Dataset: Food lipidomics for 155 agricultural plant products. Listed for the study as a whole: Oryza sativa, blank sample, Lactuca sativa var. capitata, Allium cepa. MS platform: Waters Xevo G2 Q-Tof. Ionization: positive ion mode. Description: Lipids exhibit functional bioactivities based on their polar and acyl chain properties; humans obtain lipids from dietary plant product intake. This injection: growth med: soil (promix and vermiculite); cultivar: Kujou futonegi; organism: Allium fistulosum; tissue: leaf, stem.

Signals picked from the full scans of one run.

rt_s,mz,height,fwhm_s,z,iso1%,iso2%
794,200.0585,3.4e2,2,-,-,-
795,171.1487,2.9e2,5,-,-,-
795,170.1294,5.6e2,7,-,-,-
796,105.9545,4.7e2,5,-,-,-
796,188.9575,7.7e2,4,-,-,-
797,103.9560,8.5e2,7,-,-,-
797,155.9750,5.1e2,2,-,-,-
797,145.9859,3.3e2,5,-,-,-
797,279.0911,3.8e2,2,-,-,-
798,129.0996,2.8e2,2,-,-,-
798,190.9554,5.6e2,3,-,-,-
798,139.0467,3.8e2,1,-,-,-
799,190.9589,6.9e2,3,-,-,-
799,129.1037,4.6e2,2,-,-,-
803,186.0406,2.8e2,3,-,-,-
804,145.9848,4.0e2,1,-,-,-
804,123.0829,3.9e2,1,-,-,-
805,129.1043,3.3e2,2,-,-,-
806,190.9559,7.5e2,5,-,-,-
806,197.0016,4.5e2,4,-,-,-
807,149.9316,1.0e3,7,-,-,-
807,188.9568,8.7e2,3,-,-,-
807,118.0887,4.0e2,3,-,-,-
807,170.1289,4.6e2,2,-,-,-
807,177.0511,3.0e2,2,-,-,-
809,170.1328,3.8e2,2,-,-,-
810,103.9563,6.8e2,12,-,-,-
810,155.9725,4.0e2,3,-,-,-
810,188.9572,7.0e2,5,-,-,-
812,207.1604,3.2e2,3,-,-,-
813,171.1468,3.5e2,1,-,-,-
815,118.0865,7.8e2,2,-,-,-
816,171.1516,3.1e2,3,-,-,-
817,105.9503,4.1e2,2,-,-,-
817,241.2046,3.4e2,1,-,-,-
817,147.9320,9.1e2,14,-,-,-
818,149.9342,6.0e2,3,-,-,-
818,182.9856,3.1e2,2,-,-,-
818,171.1472,4.0e2,3,-,-,-
818,258.1137,3.5e2,1,-,-,-
819,188.9594,5.8e2,6,-,-,-
819,190.9600,5.1e2,3,-,-,-
819,197.0007,4.7e2,4,-,-,-
820,118.0858,3.9e2,2,-,-,-
821,147.9254,4.7e2,3,-,-,-
821,196.9975,5.1e2,2,-,-,-
822,197.0002,3.5e2,7,-,-,-
822,182.9825,2.9e2,4,-,-,-
823,129.1004,3.1e2,1,-,-,-
823,190.9594,5.8e2,2,-,-,-
824,103.9563,6.6e2,4,-,-,-
826,147.9313,9.3e2,14,-,-,-
826,170.1323,4.2e2,2,-,-,-
827,149.9315,1.1e3,4,-,-,-
827,171.1372,2.7e2,2,-,-,-
828,391.2743,3.3e2,1,-,-,-
828,155.9728,2.7e2,2,-,-,-
829,182.9838,5.6e2,1,-,-,-
829,188.9566,7.0e2,13,-,-,-
830,197.0072,2.9e2,3,-,-,-
831,118.0796,2.8e2,2,-,-,-
831,170.1321,3.8e2,3,-,-,-
832,149.0191,4.1e2,2,-,-,-
832,196.9986,4.1e2,2,-,-,-
833,171.1477,3.4e2,5,-,-,-
834,118.0831,3.3e2,2,-,-,-
835,190.9578,1.1e3,9,-,-,-
835,170.1228,2.6e2,2,-,-,-
836,197.0035,6.6e2,2,-,-,-
836,170.1279,4.5e2,12,-,-,-
837,147.9282,7.4e2,1,-,-,-
837,171.1442,2.9e2,2,-,-,-
839,197.0028,4.3e2,2,-,-,-
839,155.9757,3.9e2,1,-,-,-
839,241.2067,2.7e2,2,-,-,-
841,129.1007,4.1e2,2,-,-,-
842,190.9553,5.7e2,2,-,-,-
842,196.9980,3.5e2,3,-,-,-
842,147.9309,8.1e2,5,-,-,-
843,190.9593,6.7e2,3,-,-,-
843,129.1033,3.7e2,1,-,-,-
844,118.0874,5.3e2,2,-,-,-
844,155.9774,3.8e2,2,-,-,-
845,190.9546,7.4e2,3,-,-,-
846,190.9583,7.9e2,7,-,-,-
846,197.0026,3.7e2,2,-,-,-
847,196.9978,2.8e2,3,-,-,-
847,182.9846,2.9e2,3,-,-,-
847,171.1470,3.1e2,2,-,-,-
848,155.9725,2.7e2,3,-,-,-
849,279.0942,3.1e2,1,-,-,-
849,170.1316,5.1e2,3,-,-,-
850,171.1510,3.2e2,2,-,-,-
850,111.0908,2.7e2,2,-,-,-
850,146.9801,1.3e3,6,-,-,-
851,103.9554,5.2e2,1,-,-,-
851,147.9350,4.4e2,2,-,-,-
851,145.9819,3.1e2,1,-,-,-
851,170.1252,5.6e2,2,-,-,-
852,149.9328,6.6e2,3,-,-,-
852,241.2016,5.1e2,2,-,-,-
852,190.9484,1.2e3,2,-,-,-
853,171.1461,2.6e2,2,-,-,-
853,170.1291,6.7e2,6,-,-,-
853,149.0238,3.0e2,3,-,-,-
853,190.9559,7.2e2,2,1,11,-
854,103.9537,4.2e2,2,-,-,-
854,188.9580,7.3e2,21,-,-,-
855,147.9306,1.0e3,7,-,-,-
855,103.9553,3.7e2,4,-,-,-
857,190.9564,7.1e2,5,-,-,-
858,146.9706,3.6e2,1,-,-,-
858,147.9334,6.2e2,2,-,-,-
858,171.1285,3.1e2,2,-,-,-
861,197.0050,2.9e2,4,-,-,-
862,196.9888,3.0e2,1,-,-,-
863,149.9315,9.6e2,4,-,-,-
863,129.1014,3.9e2,2,-,-,-
864,103.9601,2.6e2,2,-,-,-
864,149.9295,6.4e2,2,-,-,-
864,155.9730,3.1e2,1,-,-,-
865,103.9546,3.3e2,4,-,-,-
866,118.0872,5.8e2,2,-,-,-
867,129.1056,3.4e2,2,-,-,-
868,149.9293,7.0e2,2,-,-,-
